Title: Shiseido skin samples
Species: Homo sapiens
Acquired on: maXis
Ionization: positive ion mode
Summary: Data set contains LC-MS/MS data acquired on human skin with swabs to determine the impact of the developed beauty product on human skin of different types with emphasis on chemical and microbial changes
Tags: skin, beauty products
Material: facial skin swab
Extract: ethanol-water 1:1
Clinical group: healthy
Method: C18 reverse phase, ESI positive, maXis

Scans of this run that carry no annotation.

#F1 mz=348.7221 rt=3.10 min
89.060 100 / 133.086 91 / 177.113 63 / 283.173 30 / 221.139 28 / 166.090 14 / 188.102 14 / 340.206 10 / 214.178 9 / 199.125 8 / 210.115 8 / 319.099 8 / 127.076 6 / 329.167 6 / 309.189 5 / 330.032 5 / 155.101 5 / 187.072 5 / 122.028 5 / 124.080 5 / 232.141 5 / 296.863 5 / 144.081 4 / 243.147 4 / 260.189 4 / 89.110 4 / 120.076 4 / 199.084 4

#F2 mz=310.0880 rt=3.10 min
310.088 100 / 85.027 27 / 275.081 24 / 192.037 24 / 98.973 22 / 187.083 22 / 168.066 22 / 217.060 21 / 302.080 21 / 193.043 20 / 293.064 18 / 159.077 18 / 127.028 17 / 301.094 17 / 275.140 17 / 97.028 16 / 177.010 16 / 124.119 16 / 308.157 16 / 165.009 15 / 294.036 15 / 161.131 14 / 294.766 14 / 239.143 13 / 237.028 13 / 170.996 13 / 161.064 13 / 255.186 12

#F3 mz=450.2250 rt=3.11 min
450.226 100 / 239.149 23 / 133.086 23 / 447.712 21 / 349.185 18 / 327.203 18 / 305.151 18 / 217.102 17 / 153.055 15 / 347.169 15 / 448.215 15 / 261.130 11 / 177.112 9 / 435.217 9 / 195.124 9 / 283.175 8 / 393.203 8 / 317.156 8 / 242.111 8 / 303.057 8 / 317.101 7 / 283.254 7 / 357.953 7 / 215.090 6 / 285.134 6 / 284.187 6 / 410.182 6 / 108.051 6

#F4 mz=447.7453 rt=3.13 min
445.183 100 / 446.187 58 / 151.096 11 / 239.146 9 / 133.083 8 / 391.194 8 / 89.061 7 / 435.224 7 / 177.108 7 / 173.076 7 / 285.129 6 / 347.167 5 / 187.094 5 / 328.200 4 / 156.106 4 / 403.222 4 / 321.120 4 / 327.207 4 / 195.123 4 / 349.184 4 / 265.162 4 / 109.028 4 / 429.208 4 / 381.196 4 / 125.063 4 / 313.050 4 / 207.055 4 / 154.058 3

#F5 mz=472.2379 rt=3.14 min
472.239 100 / 469.729 38 / 470.233 21 / 283.181 16 / 469.245 15 / 349.178 14 / 217.104 14 / 133.087 13 / 239.146 12 / 109.030 10 / 173.079 10 / 241.104 10 / 229.100 9 / 89.057 9 / 305.154 9 / 329.162 7 / 207.058 7 / 195.126 7 / 303.155 7 / 262.123 7 / 273.126 6 / 456.746 6 / 445.249 6 / 374.740 6 / 321.124 6 / 311.174 6 / 161.095 5 / 125.057 5

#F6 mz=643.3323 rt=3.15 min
643.334 100 / 641.345 17 / 599.131 15 / 603.201 14 / 347.167 13 / 641.811 12 / 303.150 11 / 641.315 11 / 437.222 10 / 381.690 10 / 367.090 10 / 461.991 10 / 289.090 10 / 207.118 10 / 518.650 9 / 382.202 9 / 641.657 9 / 553.200 9 / 121.098 9 / 627.323 9 / 634.531 8 / 435.781 8 / 238.848 8 / 489.304 8 / 516.188 8 / 224.072 7 / 355.236 7 / 439.152 7

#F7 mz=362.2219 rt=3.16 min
133.086 100 / 89.059 76 / 177.113 49 / 221.139 16 / 283.173 10 / 199.123 10 / 327.202 8 / 134.093 7 / 265.165 7 / 164.103 6 / 195.127 5 / 309.193 5 / 102.070 5 / 284.181 5 / 155.099 4 / 239.148 4 / 159.104 4 / 219.127 4 / 117.088 4 / 175.090 3 / 91.077 3 / 291.184 3 / 353.217 3 / 165.115 3 / 168.106 3 / 124.079 3 / 90.058 2 / 131.089 2

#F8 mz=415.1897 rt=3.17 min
392.188 100 / 392.690 61 / 207.052 36 / 189.045 27 / 381.195 24 / 381.695 22 / 393.195 22 / 251.082 22 / 233.067 22 / 382.196 18 / 277.090 16 / 348.166 15 / 394.184 14 / 326.147 12 / 321.123 11 / 252.086 11 / 375.210 11 / 174.073 9 / 296.115 9 / 413.231 9 / 171.067 8 / 321.174 8 / 225.066 8 / 277.126 7 / 284.144 7 / 348.654 7 / 359.177 7 / 365.156 7

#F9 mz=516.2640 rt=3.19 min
516.267 100 / 513.257 26 / 508.005 26 / 217.103 21 / 261.131 15 / 349.189 12 / 479.251 12 / 402.368 12 / 303.145 11 / 317.089 10 / 159.080 10 / 352.110 10 / 393.258 10 / 448.143 9 / 514.251 9 / 361.258 8 / 494.245 8 / 452.894 8 / 499.222 8 / 295.107 8 / 347.168 8 / 514.122 8 / 97.028 7 / 341.939 7 / 393.209 7 / 483.241 7 / 389.095 7 / 514.757 7

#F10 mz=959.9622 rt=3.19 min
959.963 100 / 357.154 37 / 667.158 35 / 493.294 34 / 791.169 33 / 301.129 31 / 394.196 31 / 325.063 28 / 500.817 27 / 925.858 26 / 934.709 26 / 855.779 25 / 639.176 24 / 441.109 24 / 135.042 22 / 782.035 22 / 901.996 21 / 203.077 20 / 291.123 20 / 957.952 20 / 327.207 19 / 958.000 19 / 611.325 18 / 417.207 18 / 950.583 18 / 598.364 17 / 946.193 17 / 565.965 16

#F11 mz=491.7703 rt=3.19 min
261.133 100 / 153.058 73 / 393.208 56 / 391.193 54 / 217.106 50 / 481.269 50 / 417.203 39 / 195.124 37 / 277.094 36 / 109.027 35 / 239.148 34 / 121.054 33 / 370.875 32 / 349.162 32 / 401.104 32 / 221.072 31 / 461.237 31 / 283.194 30 / 405.926 30 / 347.188 29 / 416.360 29 / 434.002 29 / 465.668 28 / 283.168 26 / 177.109 26 / 175.098 26 / 219.122 26 / 329.173 25

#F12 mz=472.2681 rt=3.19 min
448.197 100 / 414.703 62 / 448.699 58 / 239.150 57 / 414.208 51 / 327.208 46 / 133.086 46 / 89.062 42 / 449.206 38 / 109.027 35 / 153.055 34 / 436.230 30 / 333.183 29 / 261.081 29 / 241.111 25 / 233.066 24 / 429.180 24 / 195.124 24 / 284.181 23 / 245.137 23 / 406.213 22 / 89.076 22 / 131.048 22 / 466.330 22 / 452.986 21 / 259.076 20 / 131.068 20 / 151.093 20

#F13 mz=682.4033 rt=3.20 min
682.405 100 / 629.349 48 / 191.072 39 / 147.047 33 / 547.349 17 / 173.130 16 / 567.311 16 / 424.716 16 / 208.008 16 / 359.234 16 / 193.118 16 / 513.241 15 / 427.218 14 / 134.086 14 / 384.216 13 / 229.112 13 / 235.098 13 / 277.098 13 / 660.321 12 / 189.094 12 / 165.060 12 / 109.028 11 / 193.068 11 / 637.953 11 / 334.183 11 / 453.086 11 / 391.195 10 / 362.201 10

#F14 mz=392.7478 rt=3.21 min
133.086 100 / 89.060 82 / 177.112 59 / 221.138 28 / 283.177 16 / 384.232 16 / 199.125 15 / 166.088 14 / 327.201 13 / 265.166 10 / 155.098 9 / 239.147 9 / 188.102 9 / 210.115 7 / 175.095 7 / 243.153 7 / 384.738 6 / 144.076 6 / 134.091 6 / 254.143 5 / 178.117 5 / 124.080 5 / 102.065 4 / 353.212 4 / 117.090 4 / 232.129 4 / 146.094 4 / 392.748 3

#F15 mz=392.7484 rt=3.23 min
133.087 100 / 177.112 75 / 89.060 71 / 221.138 29 / 283.178 25 / 384.230 15 / 265.159 15 / 384.736 12 / 178.114 11 / 102.068 11 / 327.198 9 / 210.118 9 / 188.103 9 / 318.198 8 / 243.153 8 / 151.095 8 / 90.062 8 / 254.155 7 / 175.095 7 / 217.103 7 / 391.202 7 / 320.184 6 / 124.081 5 / 261.077 5 / 309.360 5 / 115.075 5 / 328.213 5 / 111.073 5

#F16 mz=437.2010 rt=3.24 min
414.198 100 / 233.068 45 / 414.698 38 / 403.204 29 / 251.080 28 / 189.042 24 / 403.710 20 / 196.078 18 / 406.224 17 / 207.057 17 / 303.107 13 / 435.291 13 / 382.967 13 / 181.041 13 / 394.357 13 / 348.665 13 / 136.991 12 / 320.137 11 / 199.098 11 / 415.022 11 / 163.029 11 / 225.091 11 / 381.201 11 / 404.859 10 / 405.703 10 / 285.116 10 / 220.089 9 / 415.206 9

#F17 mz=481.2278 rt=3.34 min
458.229 100 / 458.731 60 / 447.741 32 / 459.229 28 / 447.232 28 / 233.070 23 / 251.081 21 / 436.212 18 / 277.098 17 / 133.089 15 / 450.251 13 / 392.181 11 / 207.056 11 / 303.108 10 / 448.232 10 / 262.118 9 / 323.122 8 / 274.067 8 / 478.241 7 / 437.226 7 / 285.159 7 / 196.084 6 / 458.283 6 / 436.710 6 / 384.674 6 / 375.200 6 / 189.044 6 / 218.103 6

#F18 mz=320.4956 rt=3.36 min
218.158 100 / 233.133 83 / 277.169 76 / 207.110 75 / 251.146 67 / 189.092 61 / 196.134 43 / 284.214 39 / 89.083 38 / 240.177 36 / 161.110 29 / 293.225 28 / 295.187 23 / 174.119 20 / 313.252 19 / 262.196 19 / 152.099 17 / 271.204 17 / 247.145 14 / 227.161 14 / 315.236 14 / 139.091 12 / 175.134 12 / 306.233 10 / 183.124 10 / 225.122 10 / 189.809 10 / 259.153 10

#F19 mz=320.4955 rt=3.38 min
196.136 100 / 233.130 85 / 240.176 61 / 306.227 57 / 189.089 51 / 303.190 45 / 174.116 40 / 225.118 40 / 207.110 39 / 262.190 35 / 152.102 32 / 311.170 31 / 227.161 31 / 299.136 29 / 101.082 29 / 248.168 27 / 277.167 27 / 218.150 25 / 208.109 25 / 201.061 24 / 194.118 23 / 295.105 22 / 159.121 21 / 141.106 20 / 193.091 20 / 293.218 20 / 251.147 19 / 133.121 18

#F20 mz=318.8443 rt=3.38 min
196.135 100 / 240.170 98 / 233.133 62 / 174.121 59 / 175.126 54 / 235.186 47 / 262.190 31 / 259.162 31 / 143.143 30 / 131.095 29 / 277.169 28 / 183.153 27 / 261.098 26 / 205.138 24 / 215.130 24 / 289.198 24 / 195.153 23 / 299.117 23 / 317.198 23 / 225.126 20 / 271.198 20 / 303.195 18 / 161.104 17 / 189.086 17 / 301.132 16 / 251.141 15

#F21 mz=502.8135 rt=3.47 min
133.086 100 / 89.060 71 / 177.113 61 / 221.137 23 / 166.092 19 / 210.118 18 / 283.177 16 / 188.103 15 / 254.145 14 / 134.089 13 / 327.203 12 / 232.130 12 / 117.092 11 / 144.078 10 / 494.300 8 / 265.163 7 / 175.095 6 / 243.144 6 / 309.190 6 / 502.811 5 / 178.117 5 / 107.068 5 / 458.782 5 / 239.151 4 / 305.155 4 / 219.127 4 / 320.193 4 / 459.292 4

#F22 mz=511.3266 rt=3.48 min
177.115 100 / 507.493 93 / 133.087 77 / 89.061 72 / 505.295 64 / 502.819 47 / 189.042 37 / 509.263 32 / 322.125 28 / 491.760 23 / 477.717 22 / 218.107 22 / 503.150 22 / 221.141 22 / 277.856 21 / 175.093 21 / 269.193 20 / 480.993 20 / 102.070 20 / 259.079 20 / 353.219 20 / 232.125 19 / 508.501 19 / 254.141 19 / 469.245 19 / 258.072 19 / 491.263 19 / 281.783 18

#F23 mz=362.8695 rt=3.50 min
133.085 100 / 233.071 83 / 177.112 73 / 89.059 69 / 189.044 65 / 174.072 62 / 207.057 46 / 277.099 39 / 284.137 39 / 251.084 33 / 137.068 31 / 283.175 28 / 218.095 24 / 262.128 22 / 168.107 21 / 196.084 21 / 328.175 20 / 321.118 19 / 357.190 17 / 219.114 16 / 190.103 16 / 347.143 15 / 173.110 15 / 233.795 14 / 271.134 14 / 221.146 14 / 337.174 13 / 270.106 13

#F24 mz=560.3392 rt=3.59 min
177.112 100 / 133.085 68 / 89.061 27 / 283.174 24 / 221.141 24 / 545.355 21 / 175.097 21 / 199.127 20 / 427.388 18 / 255.052 14 / 265.167 14 / 270.152 14 / 477.268 13 / 487.744 12 / 117.091 12 / 219.122 11 / 557.337 11 / 131.067 11 / 163.091 11 / 327.201 10 / 395.482 10 / 356.874 10 / 532.002 10 / 408.875 10 / 549.309 10 / 516.797 9 / 375.206 9 / 211.113 9

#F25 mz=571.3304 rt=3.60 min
133.086 100 / 89.059 43 / 221.141 39 / 188.105 35 / 243.152 30 / 177.111 29 / 327.194 27 / 569.339 25 / 134.089 18 / 331.172 18 / 360.329 18 / 386.113 18 / 426.891 17 / 460.233 17 / 276.152 17 / 507.264 16 / 513.442 16 / 340.713 16 / 144.079 16 / 387.218 16 / 479.520 16 / 342.827 15 / 210.118 15 / 245.003 15 / 485.822 15 / 234.106 15 / 568.328 15 / 521.141 15

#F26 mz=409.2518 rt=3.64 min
133.086 100 / 89.060 83 / 177.112 56 / 283.174 20 / 102.068 15 / 124.080 14 / 221.137 14 / 146.093 11 / 327.196 10 / 239.151 9 / 90.063 9 / 155.099 8 / 117.094 8 / 371.228 7 / 144.074 7 / 199.129 7 / 175.094 6 / 80.055 5 / 407.200 5 / 190.127 4 / 87.046 4 / 265.163 4 / 262.137 4 / 142.088 4 / 221.174 4 / 134.086 4 / 156.100 4 / 135.100 3

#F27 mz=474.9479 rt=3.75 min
133.086 100 / 177.112 75 / 89.059 64 / 221.140 30 / 283.177 16 / 155.098 11 / 166.091 10 / 102.068 9 / 199.126 9 / 327.200 8 / 265.160 8 / 164.107 8 / 134.092 7 / 107.071 7 / 124.081 6 / 243.153 5 / 232.128 5 / 309.191 5 / 188.101 4 / 117.091 4 / 349.195 4 / 80.055 4 / 168.109 4 / 144.072 4 / 210.117 4 / 262.129 4 / 218.101 4 / 371.229 4

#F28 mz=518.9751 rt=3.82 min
133.086 100 / 177.113 55 / 89.060 53 / 498.496 20 / 507.499 18 / 221.140 16 / 102.068 16 / 117.091 13 / 283.181 12 / 199.123 12 / 327.197 11 / 232.129 9 / 146.094 9 / 144.077 9 / 188.101 9 / 175.101 8 / 270.839 7 / 375.224 7 / 371.235 7 / 195.127 7 / 243.151 6 / 178.113 6 / 482.267 6 / 415.259 6 / 375.192 6 / 517.263 5 / 360.089 5 / 265.146 5

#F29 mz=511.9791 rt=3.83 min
89.061 100 / 133.086 95 / 177.112 67 / 221.139 36 / 327.202 20 / 210.127 19 / 403.806 13 / 164.103 12 / 507.511 11 / 155.079 11 / 439.243 10 / 427.009 10 / 243.146 10 / 256.961 10 / 283.177 10 / 249.103 10 / 308.359 10 / 459.280 9 / 349.162 9 / 133.110 9 / 87.028 9 / 323.184 9 / 463.258 9 / 102.066 9 / 209.101 9 / 509.255 9 / 131.083 8 / 175.100 8

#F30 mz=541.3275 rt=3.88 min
133.085 100 / 89.059 60 / 507.503 48 / 177.111 42 / 276.072 35 / 533.648 33 / 345.057 32 / 134.089 28 / 376.462 28 / 221.134 28 / 300.905 27 / 508.506 27 / 523.142 26 / 539.523 26 / 509.440 26 / 141.087 25 / 420.763 25 / 498.480 25 / 313.131 24 / 508.216 24 / 247.176 23 / 476.504 23 / 301.022 22 / 229.160 22 / 406.285 22 / 265.165 21 / 309.176 21 / 508.025 20

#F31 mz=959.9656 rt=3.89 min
959.959 100 / 956.611 50 / 532.781 43 / 957.995 38 / 346.046 37 / 400.126 36 / 872.383 36 / 334.210 35 / 119.055 35 / 652.664 34 / 311.119 33 / 597.202 33 / 745.211 33 / 610.409 32 / 530.096 32 / 903.607 32 / 343.018 30 / 904.765 29 / 452.144 28 / 928.338 28 / 592.198 26 / 639.221 26 / 373.015 26 / 485.131 26 / 251.166 26 / 383.157 26 / 628.232 26 / 796.285 25

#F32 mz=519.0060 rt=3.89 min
507.508 100 / 498.516 89 / 510.002 56 / 404.999 44 / 517.051 43 / 225.116 40 / 365.192 36 / 484.753 34 / 426.690 33 / 99.042 32 / 251.081 32 / 516.523 32 / 456.250 31 / 517.255 30 / 472.042 29 / 481.268 29 / 506.770 28 / 75.042 28 / 387.197 28 / 398.372 28 / 451.502 27 / 499.485 26 / 453.954 25 / 367.744 25 / 381.131 25 / 485.719 25 / 163.028 25 / 333.126 24

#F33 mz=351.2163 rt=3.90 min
351.217 100 / 349.198 53 / 337.908 25 / 101.059 25 / 237.121 23 / 294.982 22 / 330.388 20 / 303.192 18 / 336.096 18 / 257.068 17 / 211.111 17 / 105.071 17 / 149.057 16 / 337.217 16 / 271.017 16 / 139.110 14 / 313.119 13 / 331.232 13 / 191.107 12 / 323.900 12 / 251.130 11 / 238.070 10 / 290.901 10 / 318.182 9 / 349.236 7

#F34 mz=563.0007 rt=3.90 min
177.111 100 / 133.085 71 / 89.057 27 / 337.108 24 / 178.989 20 / 363.049 19 / 131.093 19 / 485.282 18 / 458.952 17 / 283.170 17 / 429.107 17 / 551.665 17 / 327.210 16 / 87.047 16 / 223.171 16 / 119.087 15 / 428.720 14 / 305.086 14 / 503.303 14 / 561.301 14 / 147.044 13 / 504.782 13 / 439.094 13 / 441.276 13 / 227.089 12 / 247.124 12 / 483.261 12 / 365.217 12

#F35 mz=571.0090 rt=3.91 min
133.085 100 / 80.056 48 / 102.069 43 / 251.082 38 / 155.100 35 / 447.848 35 / 380.844 34 / 540.516 33 / 305.086 33 / 221.135 32 / 315.062 32 / 352.824 31 / 283.058 31 / 344.839 31 / 459.135 31 / 177.070 31 / 91.062 29 / 295.010 29 / 481.272 29 / 199.075 28 / 240.149 28 / 147.102 26 / 175.110 26 / 297.114 25 / 460.450 25 / 538.613 25 / 197.121 25 / 459.652 25

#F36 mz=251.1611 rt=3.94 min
251.160 100 / 234.959 19 / 217.057 6 / 233.152 6 / 135.077 4 / 204.946 4 / 223.104 4 / 185.052 4 / 194.939 4 / 219.934 3 / 161.121 3 / 241.126 3 / 214.091 3 / 210.086 3 / 224.044 3 / 173.131 2 / 177.019 2 / 133.065 1 / 195.022 1

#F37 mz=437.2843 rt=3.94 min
437.287 100 / 435.268 41 / 307.103 14 / 394.219 10 / 358.079 9 / 302.915 9 / 346.275 9 / 255.190 8 / 285.070 8 / 177.112 8 / 428.993 8 / 87.081 8 / 175.086 7 / 235.089 7 / 329.102 7 / 326.209 7 / 305.867 7 / 191.032 7 / 420.025 7 / 233.061 7 / 321.846 7 / 215.145 7 / 167.073 7 / 272.914 7 / 383.122 7 / 303.873 6 / 293.190 6 / 345.839 6

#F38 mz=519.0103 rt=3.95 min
133.086 100 / 507.493 65 / 89.059 62 / 221.141 38 / 177.113 36 / 517.312 32 / 124.080 32 / 498.502 29 / 474.810 24 / 101.057 23 / 451.953 20 / 453.948 19 / 459.274 19 / 134.089 19 / 250.899 18 / 325.122 18 / 499.173 18 / 168.986 17 / 498.566 17 / 131.073 17 / 512.144 17 / 113.070 17 / 246.916 17 / 251.158 17 / 313.823 17 / 510.018 17 / 303.196 17 / 428.222 17

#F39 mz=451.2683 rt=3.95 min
451.265 100 / 449.250 62 / 312.113 32 / 133.088 30 / 385.682 28 / 283.209 27 / 207.058 25 / 449.288 25 / 352.949 23 / 123.082 22 / 269.125 22 / 404.036 22 / 365.022 21 / 413.259 21 / 250.171 20 / 283.087 19 / 349.218 19 / 203.075 18 / 222.118 18 / 422.148 18 / 402.132 17 / 346.208 17 / 419.238 17 / 138.139 17 / 239.108 17 / 287.162 17 / 317.013 16 / 233.112 16

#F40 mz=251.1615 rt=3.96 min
251.163 100 / 234.953 27 / 210.951 11 / 231.063 9 / 123.048 9 / 233.152 9 / 216.940 8 / 248.004 8 / 227.110 8 / 182.989 8 / 231.132 7 / 205.074 6 / 232.969 6 / 217.177 2

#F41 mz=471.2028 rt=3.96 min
177.112 100 / 309.150 100 / 133.082 71 / 336.167 68 / 310.150 63 / 450.034 62 / 435.842 52 / 427.192 48 / 447.422 48 / 267.109 45 / 436.262 45 / 233.049 44 / 381.169 42 / 271.132 41 / 387.743 41 / 174.076 41 / 146.092 39 / 278.851 38 / 277.080 38 / 311.152 38 / 453.029 37 / 306.145 37 / 375.056 37 / 430.864 37 / 395.085 35 / 456.267 35 / 243.131 35 / 410.833 35

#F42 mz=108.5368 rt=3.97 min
98.512 100 / 78.000 56 / 90.526 28 / 81.937 22 / 90.956 5 / 101.259 5

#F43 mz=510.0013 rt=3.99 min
507.497 100 / 493.434 63 / 147.103 57 / 508.009 56 / 348.767 51 / 461.910 49 / 188.092 49 / 498.476 47 / 191.101 44 / 103.079 42 / 396.848 42 / 501.935 42 / 508.497 41 / 167.939 40 / 261.185 40 / 351.181 39 / 271.147 38 / 491.982 37 / 392.998 36 / 447.180 36 / 276.156 34 / 395.481 34 / 282.100 33 / 246.906 33 / 339.981 33 / 485.038 33 / 461.807 32 / 295.102 32

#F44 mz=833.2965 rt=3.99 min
833.293 100 / 207.065 31 / 676.367 23 / 588.198 22 / 538.387 21 / 606.251 21 / 831.298 18 / 232.067 16 / 523.170 16 / 607.196 16 / 478.928 15 / 670.197 15 / 245.160 14 / 550.273 14 / 409.126 14 / 709.728 14 / 603.791 14 / 516.145 13 / 684.180 13 / 673.322 12 / 627.625 12 / 251.171 12 / 363.183 12 / 315.129 11 / 337.182 11 / 718.694 11 / 516.480 11 / 684.719 11

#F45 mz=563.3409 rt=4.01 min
133.086 100 / 177.112 59 / 89.063 35 / 327.204 23 / 257.793 22 / 219.127 21 / 221.142 21 / 563.340 19 / 561.318 19 / 161.118 17 / 298.188 17 / 471.257 17 / 538.214 16 / 459.281 16 / 145.085 15 / 440.753 15 / 164.100 14 / 347.210 14 / 506.118 14 / 168.107 13 / 561.245 13 / 102.066 13 / 278.100 13 / 455.176 13 / 525.296 12 / 221.078 12 / 103.074 12 / 273.111 12

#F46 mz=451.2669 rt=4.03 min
451.265 100 / 449.254 21 / 449.214 14 / 335.184 13 / 243.181 8 / 249.110 8 / 306.093 8 / 193.113 8 / 181.088 8 / 151.071 7 / 209.145 7 / 191.129 7 / 449.307 7 / 449.019 6 / 409.074 6 / 336.179 6 / 337.159 6 / 389.269 5 / 177.131 5 / 377.197 5 / 95.086 5 / 289.167 5 / 349.190 5 / 290.898 5 / 251.129 5 / 221.962 5 / 411.131 5 / 355.149 5

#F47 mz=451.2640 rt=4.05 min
451.264 100 / 449.246 21 / 251.132 21 / 393.218 19 / 449.217 15 / 409.084 15 / 293.818 13 / 345.196 12 / 320.724 11 / 336.179 10 / 165.089 9 / 279.173 9 / 309.156 9 / 335.182 9 / 340.943 9 / 341.217 9 / 290.845 9 / 172.181 9 / 343.060 9 / 433.272 9 / 177.111 9 / 309.144 8 / 288.076 8 / 394.817 8 / 321.158 7 / 334.184 7 / 257.156 7 / 412.825 7

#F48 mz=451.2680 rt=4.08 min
451.265 100 / 335.183 76 / 103.075 64 / 449.260 64 / 309.168 41 / 422.333 29 / 401.818 26 / 279.187 26 / 97.031 25 / 374.065 25 / 382.131 24 / 121.040 23 / 247.105 22 / 301.896 22 / 432.846 22 / 279.123 22 / 161.118 22 / 449.055 22 / 409.204 21 / 117.092 21 / 327.014 21 / 381.849 19 / 232.127 19 / 277.146 18 / 377.190 18 / 348.208 18 / 328.848 18 / 319.226 17

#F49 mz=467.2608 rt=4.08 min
465.241 100 / 446.861 57 / 464.872 37 / 206.106 37 / 447.236 36 / 321.907 36 / 411.704 36 / 323.146 36 / 117.089 35 / 123.122 33 / 465.296 32 / 227.126 31 / 403.066 30 / 217.122 30 / 292.930 30 / 291.901 29 / 435.832 29 / 456.505 29 / 323.210 28 / 375.169 26 / 226.111 26 / 326.348 25 / 165.085 25 / 388.924 25 / 393.826 25 / 449.951 25 / 317.153 24 / 103.074 24

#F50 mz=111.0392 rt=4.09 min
99.015 100 / 79.019 49 / 88.023 40 / 91.027 38 / 100.034 23 / 90.944 15

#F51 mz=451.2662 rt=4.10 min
451.265 100 / 335.179 31 / 251.127 28 / 189.042 24 / 309.173 22 / 449.277 17 / 449.254 14 / 422.721 13 / 370.187 12 / 446.219 11 / 366.039 11 / 254.164 11 / 337.308 11 / 399.102 10 / 389.218 10 / 434.996 10 / 120.065 9 / 391.211 9 / 425.715 9 / 406.877 9 / 393.231 9 / 434.258 9 / 293.913 9 / 271.094 9 / 233.108 9 / 336.183 8 / 119.086 8 / 352.245 8
